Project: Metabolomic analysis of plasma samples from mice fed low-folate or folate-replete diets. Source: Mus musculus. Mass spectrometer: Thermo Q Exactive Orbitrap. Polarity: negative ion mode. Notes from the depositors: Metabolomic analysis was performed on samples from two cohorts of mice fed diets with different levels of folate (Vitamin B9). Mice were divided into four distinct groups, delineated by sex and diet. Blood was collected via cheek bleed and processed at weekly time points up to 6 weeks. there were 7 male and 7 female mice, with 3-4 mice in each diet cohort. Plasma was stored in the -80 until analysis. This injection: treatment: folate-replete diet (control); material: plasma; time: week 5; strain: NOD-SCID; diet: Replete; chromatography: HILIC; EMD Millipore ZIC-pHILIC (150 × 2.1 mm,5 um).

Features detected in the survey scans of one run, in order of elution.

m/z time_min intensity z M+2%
277.932 12.11 2.1e4 - -
156.944 12.13 1.2e5 - -
233.925 12.13 1.1e5 - -
293.892 12.13 7.6e4 - -
210.973 12.13 6.8e4 - -
234.922 12.13 6.5e4 - -
260.918 12.13 2.6e4 - -
357.885 12.13 2.3e4 - -
358.881 12.15 7.9e4 - -
222.916 12.15 4.8e4 - -
287.954 12.15 4.4e4 - -
262.954 12.15 3.0e4 - -
348.917 12.15 2.1e4 - -
162.961 12.17 1.7e5 - -
174.955 12.17 1.7e5 - -
288.950 12.17 1.7e5 - -
228.933 12.17 1.2e5 - -
320.897 12.17 6.2e4 - -
312.012 12.17 3.7e4 - -
246.930 12.17 3.6e4 - -
398.874 12.17 3.2e4 - -
270.940 12.17 3.1e4 - -
184.969 12.17 2.4e4 - -
155.947 12.19 1.3e5 - -
188.940 12.19 9.3e4 - -
180.959 12.19 6.3e4 - -
366.928 12.19 5.7e4 - -
373.040 12.19 2.7e4 - -
340.932 12.21 5.2e4 - -
411.091 12.21 4.3e4 - -
554.126 12.21 4.3e4 - -
406.904 12.23 1.2e5 1 -
396.867 12.23 8.3e4 - -
474.844 12.23 6.8e4 1 -
247.058 12.23 4.8e4 - -
189.041 12.23 4.3e4 - -
484.881 12.23 4.1e4 - -
338.897 12.23 3.2e4 - -
234.062 12.23 2.3e4 - -
252.984 12.23 2.3e4 - -
236.912 12.25 9.0e4 - -
334.865 12.25 5.0e4 - -
238.901 12.25 4.8e4 - -
258.894 12.25 4.2e4 - -
374.856 12.25 3.4e4 - -
272.884 12.25 3.3e4 - -
229.047 12.25 2.9e4 - -
330.864 12.25 2.5e4 - -
125.900 12.27 1.5e5 - -
426.881 12.27 8.6e4 - -
224.907 12.27 8.1e4 - -
274.897 12.27 6.1e4 - -
286.004 12.27 5.6e4 - -
276.848 12.27 5.5e4 - -
272.922 12.27 4.4e4 - -
271.925 12.27 4.3e4 - -
200.987 12.27 4.1e4 - -
174.909 12.27 3.5e4 - -
229.003 12.27 3.4e4 - -
360.861 12.27 3.4e4 - -
456.849 12.27 3.1e4 - -
198.866 12.27 2.5e4 - -
358.851 12.27 2.4e4 - -
253.915 12.29 2.3e5 1 -
254.912 12.29 2.1e5 - -
260.874 12.29 1.9e5 - -
96.957 12.29 1.0e5 - -
374.900 12.29 9.4e4 - -
216.919 12.29 8.5e4 - -
408.871 12.29 6.3e4 - -
254.866 12.29 5.6e4 - -
380.823 12.29 5.2e4 - -
336.870 12.29 5.0e4 - -
120.938 12.29 4.4e4 - -
240.888 12.29 3.1e4 - -
373.904 12.29 2.8e4 - -
214.931 12.29 2.5e4 - -
300.894 12.29 2.4e4 - -
107.050 12.29 2.2e4 - -
356.889 12.31 9.8e4 - -
96.985 12.31 7.7e4 - -
320.884 12.31 4.6e4 - -
96.956 12.31 4.5e4 - -
96.934 12.31 4.5e4 - -
478.791 12.31 3.7e4 - -
312.883 12.31 3.7e4 - -
242.906 12.31 3.0e4 - -
214.918 12.31 2.7e4 - -
352.824 12.31 2.4e4 - -
132.868 12.33 1.8e5 - -
125.900 12.33 1.7e5 - -
176.934 12.33 1.4e5 - -
175.937 12.33 1.2e5 - -
294.888 12.33 9.5e4 - -
238.880 12.33 7.7e4 - -
278.912 12.33 7.4e4 - -
156.927 12.33 6.9e4 - -
136.863 12.33 5.5e4 - -
217.909 12.33 5.4e4 - -
218.914 12.33 5.0e4 - -
236.894 12.33 2.8e4 - -
196.886 12.33 2.7e4 - -
354.830 12.33 2.7e4 - -
234.881 12.33 2.5e4 - -
166.041 12.33 2.4e4 - -
232.884 12.35 2.1e5 - -
195.927 12.35 1.8e5 - -
176.917 12.35 1.8e5 - -
97.960 12.35 1.4e5 - -
352.834 12.35 1.4e5 - -
134.865 12.35 9.3e4 - -
406.016 12.35 8.1e4 - -
79.957 12.35 6.9e4 - -
547.947 12.35 6.7e4 - -
592.733 12.35 5.0e4 - -
276.877 12.35 4.9e4 - -
554.765 12.35 4.5e4 - -
254.857 12.35 3.4e4 - -
534.786 12.35 3.3e4 - -
280.891 12.35 3.2e4 - -
259.840 12.35 3.2e4 - -
99.020 12.35 2.1e4 - -
314.864 12.36 2.5e5 1 18
85.030 12.36 2.5e5 - -
236.884 12.36 2.0e5 - -
330.843 12.36 1.6e5 - -
338.855 12.36 1.3e5 - -
254.895 12.36 1.3e5 - -
576.760 12.36 1.2e5 - -
434.814 12.36 1.1e5 - -
314.877 12.36 9.7e4 - -
458.804 12.36 8.0e4 - -
450.791 12.36 7.6e4 - -
254.904 12.36 6.7e4 - -
396.827 12.36 6.1e4 - -
232.875 12.36 5.5e4 - -
358.869 12.36 4.6e4 - -
578.755 12.36 3.6e4 - -
667.898 12.36 3.2e4 - -
355.893 12.36 2.8e4 - -
185.893 12.36 2.8e4 - -
337.859 12.36 2.5e4 - -
138.971 12.38 1.7e5 - -
472.783 12.38 1.1e5 - -
427.998 12.38 8.1e4 - -
136.940 12.38 7.8e4 - -
152.918 12.38 6.8e4 - -
434.827 12.38 5.4e4 - -
696.712 12.38 5.0e4 - -
374.816 12.38 3.8e4 - -
436.811 12.38 3.5e4 - -
570.742 12.38 3.3e4 - -
476.839 12.38 2.9e4 - -
194.083 12.38 2.1e4 - -
218.945 12.40 2.5e5 - -
87.009 12.40 2.2e5 - -
308.049 12.40 2.0e5 - -
358.842 12.40 1.3e5 - -
134.916 12.40 9.3e4 - -
296.922 12.40 6.8e4 - -
217.949 12.40 5.8e4 - -
414.837 12.40 5.0e4 - -
312.934 12.40 4.7e4 - -
277.915 12.40 2.4e4 - -
288.988 12.42 1.7e5 - -
378.871 12.42 5.4e4 - -
452.877 12.42 5.0e4 - -
296.974 12.42 3.2e4 - -
449.980 12.42 2.8e4 - -
398.862 12.42 2.8e4 - -
117.056 12.42 2.5e4 - -
128.072 12.42 2.2e4 - -
158.935 12.44 1.9e5 - -
432.939 12.44 5.6e4 - -
192.911 12.44 4.5e4 - -
371.067 12.44 2.5e4 - -
82.961 12.44 2.5e4 - -
169.000 12.44 2.3e4 - -
221.119 12.44 2.2e4 - -
310.970 12.46 1.7e5 - -
236.912 12.46 9.0e4 - -
449.953 12.46 7.6e4 - -
206.946 12.46 3.3e4 - -
310.957 12.46 2.9e4 - -
130.051 12.46 2.4e4 - -
131.072 12.46 2.1e4 - -
147.030 12.48 2.1e5 - -
212.990 12.48 1.7e5 - -
332.951 12.48 6.2e4 - -
332.940 12.48 5.3e4 - -
334.864 12.48 4.8e4 - -
250.987 12.48 4.4e4 - -
258.894 12.48 4.2e4 - -
221.082 12.48 3.6e4 - -
354.933 12.48 3.5e4 - -
130.999 12.48 3.5e4 - -
213.187 12.48 3.1e4 - -
274.868 12.48 2.5e4 - -
151.052 12.48 2.4e4 - -
149.061 12.48 2.3e4 - -
101.061 12.50 1.6e5 - -
231.000 12.50 1.5e5 - -
252.982 12.50 9.0e4 - -
153.067 12.50 3.4e4 - -
332.961 12.50 3.0e4 - -
214.988 12.50 2.7e4 - -
310.979 12.50 2.5e4 - -
264.899 12.50 2.4e4 - -
336.899 12.52 1.9e5 - -
234.984 12.52 1.3e5 - -
213.002 12.52 1.3e5 - -
191.089 12.52 9.0e4 - -
126.989 12.52 7.5e4 - -
217.017 12.52 5.4e4 - -
191.006 12.52 5.4e4 - -
246.978 12.52 3.4e4 - -
169.012 12.52 2.9e4 - -
199.955 12.52 2.7e4 - -
274.977 12.52 2.5e4 - -
342.136 12.52 2.5e4 - -
424.091 12.52 2.3e4 - -
150.056 12.52 2.2e4 - -
257.925 12.54 6.6e4 - -
166.052 12.54 4.9e4 - -
191.050 12.54 2.8e4 - -
250.958 12.54 2.4e4 - -
239.093 12.54 2.2e4 - -
78.959 12.56 9.5e4 - -
189.125 12.56 9.1e4 - -
205.036 12.56 5.8e4 - -
414.877 12.56 2.9e4 - -
211.107 12.56 2.8e4 - -
242.962 12.56 2.7e4 - -
502.930 12.56 2.5e4 - -
120.997 12.56 2.5e4 - -
189.077 12.56 2.3e4 - -
157.015 12.58 1.1e5 - -
79.957 12.60 2.8e4 - -
173.082 12.60 2.2e4 - -
136.950 12.62 2.4e4 - -
154.063 12.64 4.3e4 - -
171.076 12.64 4.1e4 - -
216.982 12.64 4.0e4 - -
260.911 12.64 2.5e4 - -
241.145 12.64 2.3e4 - -
251.042 12.64 2.2e4 - -
343.065 12.64 2.1e4 - -
285.155 12.66 4.5e4 - -
156.952 12.66 4.0e4 - -
184.062 12.66 2.8e4 - -
886.558 12.66 2.2e4 - -
174.947 12.68 1.1e5 - -
305.049 12.68 9.8e4 - -
194.906 12.68 9.7e4 - -
370.870 12.68 6.8e4 - -
174.963 12.68 4.5e4 - -
259.921 12.68 4.5e4 - -
215.057 12.68 2.5e4 - -
235.954 12.68 2.3e4 - -
170.997 12.70 2.1e5 - -
264.953 12.70 9.7e4 - -
396.866 12.70 5.6e4 - -
243.088 12.70 2.6e4 - -
272.884 12.70 2.3e4 - -
258.922 12.72 2.3e5 - -
406.904 12.72 1.1e5 1 -
234.914 12.72 5.8e4 - -
116.929 12.72 5.5e4 - -
467.142 12.72 3.7e4 - -
484.880 12.72 3.1e4 - -
313.932 12.72 2.9e4 - -
288.910 12.72 2.5e4 - -
136.937 12.72 2.5e4 - -
380.907 12.72 2.3e4 - -
286.014 12.72 2.2e4 - -
139.007 12.74 2.0e5 - -
293.892 12.74 6.0e4 - -
210.932 12.74 4.6e4 - -
310.903 12.76 1.7e5 - -
234.922 12.76 7.6e4 - -
224.916 12.76 4.5e4 - -
252.925 12.76 3.5e4 - -
170.083 12.76 2.9e4 - -
213.078 12.76 2.8e4 - -
122.073 12.76 2.3e4 - -
256.896 12.76 2.3e4 - -
174.955 12.78 1.9e5 - -
208.935 12.78 1.0e5 - -
280.904 12.78 8.6e4 - -
158.945 12.78 4.0e4 - -
94.978 12.78 3.5e4 - -
176.943 12.78 2.6e4 - -
411.091 12.80 3.2e4 - -
440.873 12.80 2.1e4 - -
312.012 12.82 4.7e4 - -
329.125 12.82 2.6e4 - -
155.947 12.84 1.6e5 - -
233.925 12.84 1.1e5 - -
337.899 12.84 4.6e4 - -
380.863 12.84 4.6e4 - -
265.149 12.84 3.4e4 - -
338.897 12.84 3.3e4 - -
286.935 12.84 3.2e4 - -
150.939 12.84 2.6e4 - -
136.992 12.84 2.2e4 - -
195.906 12.84 2.2e4 - -
206.047 12.86 7.9e4 - -
335.903 12.86 5.5e4 - -
311.902 12.86 3.5e4 - -
420.856 12.86 3.2e4 - -
474.844 12.86 3.2e4 - -
359.881 12.86 2.5e4 - -
260.919 12.86 2.5e4 - -
275.936 12.88 3.1e4 - -
286.913 12.90 4.7e4 - -
239.017 12.90 3.1e4 - -
159.114 12.92 3.4e4 - -
357.885 12.92 2.7e4 - -
458.840 12.92 2.7e4 - -
196.929 12.94 4.6e4 - -
310.130 12.94 3.0e4 - -
194.940 12.96 1.4e5 - -
312.901 12.96 2.6e4 - -
154.966 12.96 2.3e4 - -
276.932 12.98 1.1e5 - -
398.874 12.98 3.6e4 - -
94.978 13.00 3.1e4 - -
222.916 13.02 5.9e4 - -
297.918 13.02 3.7e4 - -
294.905 13.02 3.2e4 - -
299.914 13.04 2.8e4 - -
244.906 13.08 5.7e4 - -
310.879 13.10 3.3e4 - -
254.907 13.10 2.4e4 - -
156.956 13.16 6.5e4 - -
134.961 13.16 4.1e4 - -
436.859 13.16 2.9e4 - -
236.922 13.16 2.5e4 - -
298.914 13.20 1.2e5 - -
180.959 13.20 8.1e4 - -
246.930 13.22 4.5e4 - -
262.908 13.22 3.0e4 - -
228.932 13.24 1.4e5 - -
234.933 13.24 3.8e4 - -
279.907 13.24 2.5e4 - -
78.959 13.28 4.8e4 - -
172.930 13.28 2.4e4 - -
125.900 13.30 4.5e4 - -
166.052 13.34 3.2e4 - -
236.871 13.34 2.2e4 - -
389.038 13.40 2.4e4 - -
239.872 13.40 2.1e4 - -
386.035 13.43 8.7e4 1 -
238.871 13.45 3.9e4 - -
162.894 13.45 3.2e4 - -
234.873 13.45 2.8e4 - -
160.893 13.45 2.4e4 - -
156.895 13.45 2.2e4 - -
240.871 13.47 4.8e4 - -
237.872 13.47 4.1e4 - -
373.002 13.57 2.2e4 - -
219.067 13.61 3.8e4 - -
265.058 13.65 6.4e4 - -
285.039 13.65 2.9e4 - -
419.151 13.65 2.6e4 - -
203.089 13.67 6.9e4 - -
229.081 13.67 3.0e4 - -
353.179 13.67 2.5e4 - -
185.091 13.69 1.5e5 1 -
357.028 13.69 4.8e4 - -
181.060 13.69 3.1e4 - -
287.040 13.69 2.6e4 - -
427.010 13.69 2.4e4 - -
334.143 13.69 2.4e4 - -
291.056 13.71 8.4e4 1 -
96.009 13.71 5.2e4 - -
269.074 13.71 3.6e4 - -
309.054 13.71 3.1e4 - -
251.063 13.71 2.9e4 - -
146.102 13.73 8.7e4 - -
243.082 13.73 3.5e4 - -
153.113 13.75 7.6e4 - -
321.201 13.75 3.4e4 - -
356.187 13.79 2.4e4 - -
307.030 13.79 2.4e4 - -
319.064 13.81 7.8e4 - -
125.900 13.81 2.8e4 - -
386.183 13.99 2.4e4 - -
328.156 14.01 2.5e4 - -
341.193 14.07 8.0e4 - -
125.900 14.07 3.4e4 - -
381.204 14.09 4.0e4 - -
369.052 14.09 2.7e4 - -
196.090 14.11 4.6e4 - -
251.053 14.11 2.8e4 - -
319.050 14.11 2.5e4 - -
413.163 14.11 2.4e4 - -
179.064 14.11 2.4e4 - -
205.095 14.15 6.5e4 - -
211.061 14.15 6.4e4 - -
